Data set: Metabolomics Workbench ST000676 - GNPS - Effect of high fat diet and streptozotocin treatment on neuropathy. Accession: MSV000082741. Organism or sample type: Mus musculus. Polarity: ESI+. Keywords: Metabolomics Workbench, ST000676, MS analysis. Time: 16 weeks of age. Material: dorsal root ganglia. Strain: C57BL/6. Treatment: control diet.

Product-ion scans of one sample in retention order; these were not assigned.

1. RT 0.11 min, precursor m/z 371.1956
Intense [> 33 %]: [59.0633 / 371.1943]
Moderate [8–33 %]: [128.9543 / 129.0539 / 259.1944]
Faint [≤ 8 %]: [55.0573 / 101.0613 / 111.0503 / 147.0630 / 166.9561 / 220.9767 / 268.2751 / 268.9721 / 284.9140 / 293.0236 / 294.0078 / 310.9840 / 311.1807 / 326.9240 / 326.9464 / 352.9984 / 354.3242]

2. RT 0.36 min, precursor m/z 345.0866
Intense [> 33 %]: [183.9886 / 328.0720]
Moderate [8–33 %]: [75.9915 / 93.0172 / 95.0143 / 112.8924 / 181.9924 / 185.9870 / 228.0953 / 236.9915 / 238.9885 / 255.0835 / 289.9937 / 291.9924 / 299.0710 / 301.0892 / 328.1938]
Faint [≤ 8 %]: [57.0429 / 77.9896 / 110.0422 / 112.0380 / 133.0830 / 152.0609 / 201.0158 / 203.0109 / 227.0982 / 256.0918 / 257.1003 / 285.1582 / 309.2292 / 317.0802 / 327.0671 / 327.1830 / 327.2163 / 327.2424 / 328.1656]

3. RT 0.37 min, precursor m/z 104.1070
Intense [> 33 %]: [60.0820 / 104.1051]
Moderate [8–33 %]: [58.0664]
Faint [≤ 8 %]: [59.0739]

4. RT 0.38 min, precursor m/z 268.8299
Intense [> 33 %]: [104.9921 / 112.8955 / 186.9946]
Moderate [8–33 %]: [268.8297]
Faint [≤ 8 %]: [137.0450]

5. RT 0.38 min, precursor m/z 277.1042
Intense [> 33 %]: [112.8956 / 277.1035]
Faint [≤ 8 %]: [136.9391]

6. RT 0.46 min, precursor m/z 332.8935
Intense [> 33 %]: [136.9397 / 234.9164 / 332.8936]

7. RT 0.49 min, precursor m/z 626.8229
Intense [> 33 %]: [112.8963 / 234.9152 / 296.9314 / 332.8905 / 332.9063 / 425.1318 / 430.8886 / 528.8193 / 528.8403 / 528.8719]
Moderate [8–33 %]: [136.9373 / 138.9343 / 176.8735 / 300.2753 / 334.8123 / 348.1362 / 364.8736 / 430.8686 / 444.7398 / 538.8004 / 566.6692 / 566.8087 / 566.9918]
Faint [≤ 8 %]: [114.8945 / 348.9250 / 364.1177]

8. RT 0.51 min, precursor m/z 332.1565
Intense [> 33 %]: [332.1571]
Moderate [8–33 %]: [234.9181]
Faint [≤ 8 %]: [57.0733 / 81.0689 / 91.0553 / 97.0635 / 104.9917 / 119.0874 / 121.1060 / 136.9394 / 149.0623 / 150.1041 / 151.9566 / 183.1745 / 185.1171 / 207.0919 / 237.1465 / 250.1895 / 265.1485 / 265.1761 / 272.0884 / 273.1428 / 279.2223 / 283.1404 / 288.2415 / 297.1940 / 297.2154 / 297.2337 / 315.1489 / 315.1794 / 315.1996 / 315.2169]

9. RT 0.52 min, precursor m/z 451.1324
Intense [> 33 %]: [451.1282]
Moderate [8–33 %]: [434.2109]
Faint [≤ 8 %]: [74.0964 / 88.1141 / 112.8963 / 155.0726 / 156.0713 / 174.0905 / 218.1106 / 292.8733 / 346.2509 / 352.8992 / 353.1302 / 364.2571 / 368.8662 / 369.1624 / 376.2553 / 378.2599 / 390.1714 / 390.7579 / 433.2083]

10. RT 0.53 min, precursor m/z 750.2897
Intense [> 33 %]: [364.1190]
Moderate [8–33 %]: [425.1351 / 750.2907]

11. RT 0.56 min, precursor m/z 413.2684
Intense [> 33 %]: [413.2686]
Moderate [8–33 %]: [88.1137 / 396.2275]
Faint [≤ 8 %]: [301.1370 / 315.0839 / 322.1496 / 326.1655 / 338.1621 / 368.8931 / 378.1987 / 378.2255 / 378.2653 / 396.3403]

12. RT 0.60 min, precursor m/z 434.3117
Intense [> 33 %]: [434.3109]
Moderate [8–33 %]: [59.0632 / 417.2170]
Faint [≤ 8 %]: [119.0853 / 120.0882 / 121.0933 / 135.0798 / 136.0822 / 137.0856 / 282.1427 / 283.1435 / 376.2564 / 416.2162]

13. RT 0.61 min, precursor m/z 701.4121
Intense [> 33 %]: [376.2579 / 701.4102]
Moderate [8–33 %]: [326.1602]
Faint [≤ 8 %]: [453.1678]

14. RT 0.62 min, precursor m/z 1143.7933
Intense [> 33 %]: [376.2582 / 393.2852 / 768.5349 / 1143.7865]
Moderate [8–33 %]: [751.5114]

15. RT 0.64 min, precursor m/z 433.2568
Intense [> 33 %]: [119.0857 / 416.2143]
Moderate [8–33 %]: [120.0890 / 135.0802 / 136.0837]
Faint [≤ 8 %]: [107.0855 / 281.1391 / 282.1417 / 415.2103]

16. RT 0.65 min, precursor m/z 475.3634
Intense [> 33 %]: [376.2563 / 475.3605]
Moderate [8–33 %]: [59.0628]
Faint [≤ 8 %]: [60.0669 / 88.1122 / 100.1120 / 119.0846 / 292.2023 / 293.1845 / 302.1781 / 415.2072 / 416.2070 / 473.8339]

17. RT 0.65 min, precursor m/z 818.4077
Intense [> 33 %]: [415.2121 / 432.2379 / 818.4124]
Moderate [8–33 %]: [119.0856 / 387.1831 / 404.2155]
Faint [≤ 8 %]: [267.1236 / 281.1388 / 295.1155 / 404.1951 / 414.2214 / 633.5739]

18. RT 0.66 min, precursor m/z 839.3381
Intense [> 33 %]: [453.1660 / 463.3622 / 464.3659]
Moderate [8–33 %]: [425.1343 / 839.3392]

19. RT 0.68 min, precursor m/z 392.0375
Intense [> 33 %]: [375.2406 / 376.2552]
Moderate [8–33 %]: [149.0181 / 150.0281 / 308.1825 / 308.2011 / 374.2413]
Faint [≤ 8 %]: [57.0741 / 149.0319 / 205.0897 / 261.9700 / 275.1746 / 279.1646 / 351.1245]

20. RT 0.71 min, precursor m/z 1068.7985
Intense [> 33 %]: [318.2984 / 693.5507 / 1068.8051]

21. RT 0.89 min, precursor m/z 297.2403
Intense [> 33 %]: [149.0224 / 150.0259 / 280.1599 / 297.2426]
Moderate [8–33 %]: [206.0874 / 279.2263]
Faint [≤ 8 %]: [83.0814 / 121.0290 / 122.0318 / 127.0914 / 169.1224 / 173.1373 / 183.1334 / 203.1732 / 205.0828 / 243.2108 / 261.2270 / 279.1681 / 280.1888]

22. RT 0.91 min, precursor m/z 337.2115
Intense [> 33 %]: [59.0634]
Faint [≤ 8 %]: [107.0512 / 215.1083 / 279.0953 / 319.2641]

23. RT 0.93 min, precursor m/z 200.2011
Intense [> 33 %]: [98.9752 / 200.1992]
Moderate [8–33 %]: [140.0018 / 158.9962 / 159.0325]
Faint [≤ 8 %]: [54.9878 / 60.0449 / 71.9534 / 91.0607 / 99.0057 / 99.9766]

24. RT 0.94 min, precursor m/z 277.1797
Intense [> 33 %]: [98.9778 / 113.0985 / 121.0297 / 161.1009 / 221.1118 / 235.1640]
Moderate [8–33 %]: [95.0554 / 95.0809 / 133.0970 / 137.0507 / 142.0804 / 149.0537 / 156.9366 / 157.0183 / 158.0055 / 158.0109 / 159.1137 / 160.9036 / 163.1119 / 165.0546 / 173.1353 / 177.0893 / 179.1029 / 201.1269 / 217.0339]
Faint [≤ 8 %]: [81.0695 / 107.0501 / 111.1127 / 158.0168 / 159.0793 / 199.0346 / 217.0579]

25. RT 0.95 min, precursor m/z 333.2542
Intense [> 33 %]: [333.2496]
Moderate [8–33 %]: [208.0317 / 224.0620 / 282.0508]
Faint [≤ 8 %]: [59.0618 / 119.0887 / 142.0821 / 144.9252 / 149.0619 / 153.1235 / 190.0881 / 192.1749 / 194.9044 / 195.1340 / 199.1172 / 207.0368 / 212.2346 / 213.0636 / 223.0639 / 249.1998 / 250.1257 / 259.1725 / 259.1920 / 266.1891 / 272.9115 / 273.0771 / 273.0911 / 274.9333 / 277.1976 / 284.1852 / 291.1984 / 298.0896 / 298.2418 / 315.2082 / 316.1561 / 316.2480]

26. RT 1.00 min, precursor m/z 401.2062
Intense [> 33 %]: [59.0637 / 88.1131]
Moderate [8–33 %]: [89.1157 / 240.1380 / 296.9485 / 319.1149 / 319.2384 / 341.1046 / 341.2141 / 366.3108]
Faint [≤ 8 %]: [150.0608 / 214.9588 / 334.2560 / 338.9691 / 341.0733]

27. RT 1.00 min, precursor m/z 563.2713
Intense [> 33 %]: [563.2701]
Faint [≤ 8 %]: [59.0607 / 59.0664 / 304.2051 / 335.1314 / 505.3086]

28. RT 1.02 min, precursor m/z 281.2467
Intense [> 33 %]: [149.0235 / 150.0262 / 151.0276]
Moderate [8–33 %]: [206.0908 / 207.0910 / 281.2450]
Faint [≤ 8 %]: [57.0769 / 93.0340 / 121.0281 / 122.0320 / 123.0355 / 127.0752 / 139.1035 / 158.9902 / 169.1207 / 205.0860 / 207.1330 / 245.2320 / 263.2351]

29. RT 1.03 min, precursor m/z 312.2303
Intense [> 33 %]: [312.2275]
Moderate [8–33 %]: [183.0979 / 294.2696 / 294.2822 / 295.2272]
Faint [≤ 8 %]: [60.0472 / 70.0691 / 79.0532 / 81.0722 / 88.1132 / 91.0556 / 121.1065 / 122.1077 / 123.0861 / 149.0246 / 149.1280 / 159.1181 / 161.0934 / 165.0519 / 189.0878 / 190.0926 / 203.1362 / 205.0731 / 227.0612 / 239.1562 / 270.1388 / 271.0129 / 277.1538 / 277.2125 / 278.1910 / 283.1278 / 283.1401 / 284.1710 / 294.3074 / 295.1446 / 295.1674]

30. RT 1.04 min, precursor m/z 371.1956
Intense [> 33 %]: [59.0630 / 268.2643 / 371.1913]
Moderate [8–33 %]: [275.2728]
Faint [≤ 8 %]: [88.1114 / 89.1178 / 111.0445 / 129.0508 / 165.0877 / 178.1254 / 178.1588 / 191.1691 / 234.1847 / 241.1872 / 313.2824 / 353.2776]

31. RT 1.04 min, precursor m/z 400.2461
Intense [> 33 %]: [88.1127]
Moderate [8–33 %]: [318.1164]
Faint [≤ 8 %]: [85.0291 / 187.1080 / 233.1122 / 239.1235 / 275.2768 / 313.2825 / 333.2355 / 339.9774 / 341.2629 / 365.3015 / 383.1951 / 383.2831 / 383.3263 / 383.3761]

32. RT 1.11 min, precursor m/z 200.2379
Intense [> 33 %]: [98.9754 / 200.2361]
Moderate [8–33 %]: [140.0014 / 158.9959 / 159.0320]
Faint [≤ 8 %]: [54.9883 / 57.0724 / 71.9528]

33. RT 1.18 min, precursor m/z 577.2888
Intense [> 33 %]: [577.2916]
Moderate [8–33 %]: [560.3850]
Faint [≤ 8 %]: [59.0621 / 133.0810 / 177.1144 / 178.1133 / 205.0833 / 210.1162 / 233.1881 / 277.2079 / 278.2233 / 280.1606 / 298.2469 / 321.2397 / 322.2421 / 387.3049 / 388.2838 / 401.1500 / 447.2698 / 448.2638 / 516.3534 / 525.8972 / 542.9175 / 559.3788 / 560.4147 / 575.4548]

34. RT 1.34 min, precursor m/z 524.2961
Intense [> 33 %]: [339.2862]
Moderate [8–33 %]: [265.2499 / 481.2301]
Faint [≤ 8 %]: [155.0104 / 352.2819 / 361.2732 / 383.2634 / 464.2461 / 481.2490 / 506.2760 / 506.2922]

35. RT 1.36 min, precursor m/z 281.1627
Intense [> 33 %]: [149.0228 / 150.0273 / 151.0285 / 281.1631]
Moderate [8–33 %]: [206.0894 / 207.0931]
Faint [≤ 8 %]: [65.0395 / 93.0352 / 121.0268 / 122.0319 / 123.0360 / 205.0865 / 239.1525]

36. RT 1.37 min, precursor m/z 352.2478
Intense [> 33 %]: [74.0980 / 352.2508]
Moderate [8–33 %]: [59.0628 / 335.1877 / 335.2483 / 335.2858]
Faint [≤ 8 %]: [177.1246 / 279.0781 / 279.0981 / 293.1656 / 317.2799]

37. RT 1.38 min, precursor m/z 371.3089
Intense [> 33 %]: [59.0631 / 314.2753 / 371.3046]
Moderate [8–33 %]: [159.0207 / 172.1164 / 173.1332 / 215.0855 / 268.2678 / 286.2496 / 298.2164 / 313.2589 / 313.2751 / 336.2854 / 353.2922 / 353.3307 / 354.3715 / 355.2182]
Faint [≤ 8 %]: [88.1121 / 129.0589 / 147.0720 / 166.9546 / 241.1796 / 283.1782 / 285.2352 / 286.2347 / 355.2395]

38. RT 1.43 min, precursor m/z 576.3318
Intense [> 33 %]: [576.3337]
Moderate [8–33 %]: [88.1143 / 479.3847 / 479.4062 / 496.4222 / 533.2208]
Faint [≤ 8 %]: [89.0578 / 120.9655 / 149.0255 / 151.0229 / 163.1086 / 164.0056 / 177.1057 / 205.0835 / 206.1000 / 207.0854 / 279.1591 / 279.1780 / 280.1599 / 281.1653 / 283.1636 / 283.1802 / 298.3171 / 313.2710 / 413.2628 / 435.2370 / 487.2045 / 496.3895 / 518.3136 / 518.3356 / 533.2334 / 533.2463 / 559.3736]

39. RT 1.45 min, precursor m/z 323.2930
Intense [> 33 %]: [104.9932 / 127.0890 / 135.0759 / 220.9347 / 261.0582 / 262.9831 / 269.0814 / 304.8849 / 323.2892]
Moderate [8–33 %]: [59.0651 / 111.0801 / 181.0720 / 256.9637]

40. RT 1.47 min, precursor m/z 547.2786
Intense [> 33 %]: [547.2780]
Moderate [8–33 %]: [59.0634 / 184.0724 / 530.3736]
Faint [≤ 8 %]: [86.1022 / 119.0866 / 121.0621 / 122.0662 / 124.9968 / 133.0863 / 165.0921 / 177.1158 / 185.0770 / 209.1208 / 210.1160 / 222.1463 / 248.1995 / 291.2306 / 292.2304 / 316.1783 / 336.2635 / 383.1307 / 403.2262 / 403.2491 / 404.2360 / 421.0053 / 487.2730 / 512.3799 / 529.3806 / 530.2555]
